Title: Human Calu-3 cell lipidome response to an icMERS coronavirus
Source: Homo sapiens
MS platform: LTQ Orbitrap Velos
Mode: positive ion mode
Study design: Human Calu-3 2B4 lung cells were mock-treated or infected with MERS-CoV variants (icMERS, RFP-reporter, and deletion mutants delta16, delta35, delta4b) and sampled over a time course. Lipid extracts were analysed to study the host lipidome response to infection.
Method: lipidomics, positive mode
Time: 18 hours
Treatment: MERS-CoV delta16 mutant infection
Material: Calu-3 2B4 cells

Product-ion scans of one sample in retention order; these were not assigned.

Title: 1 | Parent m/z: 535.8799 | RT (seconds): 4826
#MZ|relative abundance
476.8692|9999
417.8561|5727
281.0508|2020
299.0613|1449
302.9089|1442
415.0358|1348
433.8506|1235
320.9192|1074
149.0447|890
358.8428|868
//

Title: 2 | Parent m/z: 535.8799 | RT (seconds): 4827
#MZ|relative abundance
518.6022|9999
519.3174|9313
517.5058|8484
503.1325|6123
476.0863|4772
477.0437|3512
281.0472|3282
475.3112|2204
451.2235|1757
478.1852|1600
//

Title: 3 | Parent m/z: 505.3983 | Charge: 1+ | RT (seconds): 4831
#MZ|relative abundance
487.4526|9999
445.2895|4106
488.3545|3375
496.9568|2945
447.3810|2274
423.0874|1296
417.3399|1139
463.3448|841
421.1107|789
431.4377|788
//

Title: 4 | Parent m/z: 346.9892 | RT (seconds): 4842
#MZ|relative abundance
329.1640|9999
287.0748|4274
289.1304|2798
328.2574|2173
305.1516|2121
311.1327|2108
265.0373|1562
211.1145|1195
186.9810|1187
219.0800|1108
//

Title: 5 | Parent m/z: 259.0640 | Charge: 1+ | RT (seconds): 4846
#MZ|relative abundance
217.0316|9999
241.1637|7934
156.9488|4753
199.1488|2497
242.1548|2242
177.1838|1982
240.2331|1612
185.1395|1509
231.2352|1499
174.1005|1257
//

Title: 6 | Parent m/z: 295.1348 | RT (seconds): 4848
#MZ|relative abundance
277.1648|9999
237.0436|3286
235.0717|2120
278.2118|1135
179.0476|1104
207.0260|1016
276.1777|1009
259.2120|998
123.0597|985
249.2126|931
//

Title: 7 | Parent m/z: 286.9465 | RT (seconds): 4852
#MZ|relative abundance
104.9176|9999
269.2502|3088
226.8987|2428
228.9633|1805
268.2315|1330
204.9424|1070
259.2514|1050
245.1377|795
270.2047|725
244.1441|720
//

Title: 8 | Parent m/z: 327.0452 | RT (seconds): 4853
#MZ|relative abundance
266.9861|9999
224.9789|3512
267.0098|2861
223.9948|1985
266.0055|1642
249.9741|1079
98.9840|1005
267.9929|841
174.9919|432
183.0224|396
//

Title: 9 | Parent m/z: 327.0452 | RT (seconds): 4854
#MZ|relative abundance
267.0061|9999
251.0156|2849
309.2693|2600
197.0945|1105
245.0359|913
310.2859|865
308.3529|832
267.9481|729
285.0879|692
269.2518|616
//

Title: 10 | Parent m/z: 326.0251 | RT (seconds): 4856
#MZ|relative abundance
266.0332|9999
308.2484|5668
267.0542|3449
307.2828|3159
309.1974|1799
265.2903|1299
284.2685|1011
290.2463|705
298.2379|692
268.1193|658
//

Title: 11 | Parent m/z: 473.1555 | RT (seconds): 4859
#MZ|relative abundance
195.0358|9999
417.2180|6938
361.1560|6171
237.0825|2588
116.9676|1765
296.9410|1269
305.0944|1188
103.0745|1001
104.9919|987
320.9683|735
//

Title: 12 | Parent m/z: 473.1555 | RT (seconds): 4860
#MZ|relative abundance
237.0517|9999
417.2750|8046
455.3807|2942
413.2503|1759
454.3870|1188
195.0276|880
415.1868|870
456.3636|632
391.2474|584
437.3545|476
//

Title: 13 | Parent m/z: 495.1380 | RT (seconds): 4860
#MZ|relative abundance
259.0645|9999
439.2028|4497
383.1406|1078
//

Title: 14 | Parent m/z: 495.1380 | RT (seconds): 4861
#MZ|relative abundance
259.0028|9999
439.2334|9843
477.4049|1737
476.4969|1032
435.2845|976
413.1466|638
383.1469|594
437.3300|477
434.4638|338
436.2762|320
//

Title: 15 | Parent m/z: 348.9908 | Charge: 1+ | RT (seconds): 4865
#MZ|relative abundance
331.2943|9999
289.0418|2544
291.1126|2442
266.9351|2026
313.1736|1528
330.3570|1492
304.9910|1238
307.2005|1215
261.1988|956
303.3403|884
//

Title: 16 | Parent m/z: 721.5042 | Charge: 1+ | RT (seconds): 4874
#MZ|relative abundance
184.0729|9999
185.0765|1125
400.9970|963
374.7664|399
117.8684|393
336.3174|378
162.9415|363
196.0373|363
653.8474|358
626.0880|357
//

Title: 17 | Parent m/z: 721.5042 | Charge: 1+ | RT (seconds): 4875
#MZ|relative abundance
703.6480|9999
661.5380|7573
184.0620|4072
663.4208|3359
704.6449|3302
702.6749|3018
636.4841|2245
679.5427|1769
662.5046|1720
664.4709|1653
//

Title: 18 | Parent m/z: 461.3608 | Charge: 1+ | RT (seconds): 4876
#MZ|relative abundance
149.0232|9999
255.1207|1584
138.0004|1330
207.9604|1124
443.3553|1116
181.0831|931
179.0266|916
329.1917|916
195.1015|915
401.2499|817
//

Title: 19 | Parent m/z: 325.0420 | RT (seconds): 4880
#MZ|relative abundance
307.2493|9999
265.0758|9623
267.1957|3408
306.2289|3398
266.1480|1699
181.0338|1387
289.3253|1369
264.3167|1365
279.1884|1283
308.2812|1232
//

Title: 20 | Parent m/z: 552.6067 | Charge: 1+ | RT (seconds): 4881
#MZ|relative abundance
535.5825|9999
534.5911|9991
296.3213|4350
496.3123|3790
470.1990|2424
495.3267|1537
297.3387|1456
493.3322|1402
492.3749|1293
494.4254|1117
//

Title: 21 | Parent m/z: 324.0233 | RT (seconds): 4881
#MZ|relative abundance
264.9868|9999
264.0030|4370
222.9762|1909
239.0002|482
179.0267|224
//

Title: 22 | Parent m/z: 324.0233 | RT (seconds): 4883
#MZ|relative abundance
306.2099|9999
305.1782|9638
264.9947|6288
264.0897|6078
307.2404|4455
239.0470|2069
178.9417|1681
266.0238|1628
180.0709|1542
235.1832|1496
//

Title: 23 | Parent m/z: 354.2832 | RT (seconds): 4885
#MZ|relative abundance
102.9735|9999
175.1011|5663
337.2822|2553
336.3472|2351
296.2365|432
319.3589|411
294.1829|317
267.0248|288
280.1871|270
269.0269|263
//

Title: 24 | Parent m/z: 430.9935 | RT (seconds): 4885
#MZ|relative abundance
98.9838|9999
104.9919|5190
208.9528|3979
311.2943|3640
210.9498|1824
343.0151|1672
361.0245|977
312.2979|749
342.0205|597
320.9178|597
//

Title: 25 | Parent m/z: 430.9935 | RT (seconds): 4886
#MZ|relative abundance
320.9246|9999
311.3324|5859
413.3940|5678
318.9749|3388
343.0608|3249
349.1009|2622
412.4249|2512
237.0796|2403
371.2412|2066
312.3492|2051
//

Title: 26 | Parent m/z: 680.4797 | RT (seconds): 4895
#MZ|relative abundance
662.7358|9999
663.6255|6184
624.5149|4112
620.4906|3399
621.3503|3030
595.3044|2279
623.3833|1999
622.3866|1929
662.0383|1912
645.4315|1734
//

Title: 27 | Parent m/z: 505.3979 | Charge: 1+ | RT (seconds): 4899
#MZ|relative abundance
487.4410|9999
488.4666|3629
445.1945|3315
447.2885|2577
496.7745|1713
423.1582|1557
420.0514|1020
469.5154|1010
417.3942|960
431.3547|913
//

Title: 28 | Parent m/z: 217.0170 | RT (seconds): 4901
#MZ|relative abundance
157.0226|9999
199.1072|3667
173.0903|3012
155.0734|2768
115.0621|1457
158.0367|1341
198.2292|1189
175.1768|1072
59.0885|996
129.0415|684
//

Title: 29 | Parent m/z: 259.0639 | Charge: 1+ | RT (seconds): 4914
#MZ|relative abundance
217.0392|9999
241.1848|9286
156.8754|4609
199.1520|3796
240.1309|3676
215.1353|1653
242.2225|1571
223.2184|1396
177.0250|1204
203.1367|1085
//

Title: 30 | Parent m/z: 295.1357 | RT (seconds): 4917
#MZ|relative abundance
277.1594|9999
237.0416|3344
235.0501|1896
178.9865|1504
259.2158|1111
253.0722|1064
278.2282|998
276.2230|948
249.2456|789
123.0283|731
//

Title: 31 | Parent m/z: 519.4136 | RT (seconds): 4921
#MZ|relative abundance
501.4798|9999
459.3073|3383
461.2123|2562
502.3979|2458
433.9907|1843
437.1912|1306
475.0096|1148
483.4815|989
379.1438|861
435.0835|833
//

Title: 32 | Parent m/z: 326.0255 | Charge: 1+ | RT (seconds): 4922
#MZ|relative abundance
266.9863|9999
224.9787|5371
223.9945|2573
267.0105|2143
266.0054|1516
98.9838|1335
249.9740|1210
267.9929|710
233.0363|637
153.0700|338
//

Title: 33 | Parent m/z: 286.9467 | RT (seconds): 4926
#MZ|relative abundance
104.9329|9999
269.1288|2944
227.0850|1979
228.9434|1892
204.9555|1341
268.1788|1246
177.1687|1180
270.2391|1028
244.9556|1007
244.1523|762
//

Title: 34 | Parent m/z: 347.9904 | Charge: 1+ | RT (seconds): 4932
#MZ|relative abundance
331.2645|9999
291.1169|2595
289.1974|2385
267.0704|2012
306.0781|1529
330.3750|1461
303.3300|1267
187.1057|1099
307.1335|1091
137.1295|984
//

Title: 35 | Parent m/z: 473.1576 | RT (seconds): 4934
#MZ|relative abundance
417.2184|9999
195.0359|7517
237.0829|5629
361.1571|3072
104.9919|1124
103.0751|1046
116.9678|642
296.9383|633
123.0419|442
224.1277|396
//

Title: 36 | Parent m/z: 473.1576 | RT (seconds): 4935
#MZ|relative abundance
237.0484|9999
417.2730|8266
455.3461|3471
415.2890|1628
413.1557|1557
454.4050|1158
391.1567|813
385.3042|760
429.3415|720
195.0110|712
//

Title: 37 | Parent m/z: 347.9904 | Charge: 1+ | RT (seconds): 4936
#MZ|relative abundance
330.3560|9999
329.6819|4775
288.0780|3210
331.3800|2376
290.2957|1860
263.1449|1639
305.1747|1402
287.2919|1129
306.1978|1114
313.2245|1009
//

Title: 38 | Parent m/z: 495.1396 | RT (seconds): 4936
#MZ|relative abundance
259.0646|9999
439.2026|6391
383.1403|4704
327.0774|1305
217.0184|309
//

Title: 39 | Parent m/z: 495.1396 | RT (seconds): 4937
#MZ|relative abundance
259.0191|9999
439.2254|8656
477.4095|1972
435.3030|1163
476.4202|824
383.0912|575
413.3978|433
437.3223|392
478.4043|377
407.3378|329
//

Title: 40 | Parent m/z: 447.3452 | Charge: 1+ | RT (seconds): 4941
#MZ|relative abundance
289.0776|9999
140.9951|8119
307.1377|4277
85.0385|2683
99.0545|2468
148.9264|999
429.3048|927
431.1765|881
387.1506|259
166.9453|223
//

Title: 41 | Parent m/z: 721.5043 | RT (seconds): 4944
#MZ|relative abundance
703.6135|9999
661.4888|9069
662.6877|5866
704.5450|4957
636.3833|4130
597.4946|3519
184.0325|3504
702.8016|3456
663.5100|3095
660.7407|2688
//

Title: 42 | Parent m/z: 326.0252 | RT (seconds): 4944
#MZ|relative abundance
266.9891|9999
224.9787|5615
266.0056|3923
223.9780|1299
222.9930|466
265.0040|294
//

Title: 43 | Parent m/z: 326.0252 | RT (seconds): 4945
#MZ|relative abundance
265.9960|9999
308.2504|4921
307.2328|3701
267.0305|2878
309.2643|2181
265.1573|1352
284.0980|961
268.1340|654
237.1652|621
263.1280|529
//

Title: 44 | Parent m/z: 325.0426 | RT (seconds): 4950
#MZ|relative abundance
307.2235|9999
265.0088|9501
306.2457|2593
265.9536|2202
267.1511|1719
283.1721|1222
181.0643|1163
251.1830|1161
279.2797|975
237.1132|962
//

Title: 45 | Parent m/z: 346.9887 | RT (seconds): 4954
#MZ|relative abundance
329.2466|9999
186.9635|2685
287.2100|2342
289.1094|2018
328.2366|1865
264.9652|1456
184.8455|1389
301.1958|1371
319.3396|1306
330.2641|1213
//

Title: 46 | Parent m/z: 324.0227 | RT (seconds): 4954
#MZ|relative abundance
264.9867|9999
264.0029|4472
222.9762|1689
238.9999|529
//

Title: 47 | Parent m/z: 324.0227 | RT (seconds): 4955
#MZ|relative abundance
306.2142|9999
264.0741|6503
305.2180|6161
265.0214|3523
266.1268|2163
307.2453|1501
179.0839|1462
282.1930|1424
263.1821|1339
235.1682|1239
//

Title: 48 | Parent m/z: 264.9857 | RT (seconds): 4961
#MZ|relative abundance
247.2303|9999
205.0992|1272
246.2666|1032
149.1570|969
207.1138|899
134.9762|787
109.1210|782
151.1042|648
229.0753|638
163.2030|617
//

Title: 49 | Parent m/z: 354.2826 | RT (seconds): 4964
#MZ|relative abundance
103.0237|9999
175.0117|5366
337.2245|2817
336.2417|2269
294.0679|613
267.0365|444
296.1669|397
295.1021|372
292.2035|359
318.3190|309
//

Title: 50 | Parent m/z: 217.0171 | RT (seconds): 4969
#MZ|relative abundance
157.0763|9999
155.0047|4946
173.1447|4455
199.0865|3776
198.1144|1374
59.0311|1338
175.0934|1311
158.0409|829
114.1007|630
115.0734|629
//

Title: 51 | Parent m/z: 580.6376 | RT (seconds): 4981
#MZ|relative abundance
562.6623|9999
563.6306|5791
521.3662|1910
520.4103|1868
499.2023|1744
495.1457|1496
522.3996|1372
525.3326|1339
324.3265|1028
296.3681|990
//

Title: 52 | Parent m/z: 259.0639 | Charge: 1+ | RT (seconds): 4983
#MZ|relative abundance
217.0396|9999
241.2091|7070
156.9572|5248
177.0871|2243
242.2121|1985
240.1623|1847
201.1171|1360
199.1853|1142
216.1860|1044
215.1202|1044
//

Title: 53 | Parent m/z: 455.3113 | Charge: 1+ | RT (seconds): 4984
#MZ|relative abundance
437.3872|9999
395.1834|7994
373.1064|4499
438.4218|3448
325.2130|3180
371.1833|3004
397.2477|2846
315.2553|2701
367.3181|2343
381.2968|2255
//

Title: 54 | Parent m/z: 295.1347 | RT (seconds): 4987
#MZ|relative abundance
277.2817|9999
237.1775|2507
235.0805|2135
276.3395|1051
221.1930|973
253.1516|942
207.1945|933
179.1139|912
278.3182|874
267.2378|832
//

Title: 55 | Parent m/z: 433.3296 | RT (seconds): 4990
#MZ|relative abundance
415.2946|9999
433.3251|7792
268.9308|7724
320.9282|6547
275.0445|6498
416.2853|5707
141.0428|5400
289.1318|4633
322.9125|4619
373.0774|4201
//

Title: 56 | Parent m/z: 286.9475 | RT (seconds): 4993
#MZ|relative abundance
104.9304|9999
269.1205|4438
228.9246|2075
268.1660|1359
204.9346|1341
241.2697|945
245.1573|765
227.0384|724
251.1820|701
270.2875|691
//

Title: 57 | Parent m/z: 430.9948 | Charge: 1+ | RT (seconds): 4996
#MZ|relative abundance
98.9838|9999
311.2940|6220
104.9920|2680
312.2982|1295
208.9536|1050
343.0159|679
149.0445|622
210.9490|621
316.9267|518
361.0259|424
//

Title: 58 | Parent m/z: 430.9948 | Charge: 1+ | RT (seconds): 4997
#MZ|relative abundance
320.9106|9999
311.2795|8559
413.3153|6655
318.9006|6064
343.0700|4914
348.9439|4397
412.4281|2734
371.1866|2724
237.0126|2629
373.1898|2156
//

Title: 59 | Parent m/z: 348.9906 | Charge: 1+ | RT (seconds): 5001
#MZ|relative abundance
331.2961|9999
291.0871|4069
289.1483|2946
267.0250|2693
332.3228|1936
307.0352|1371
313.2798|1075
321.3336|1074
251.1765|1019
288.1925|939
//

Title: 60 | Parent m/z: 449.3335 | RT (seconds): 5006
#MZ|relative abundance
431.3329|9999
389.1932|3164
391.1927|2654
291.1490|2546
290.1357|2206
141.0964|1969
142.0998|1654
432.2763|1548
367.1353|1340
289.2100|1135
//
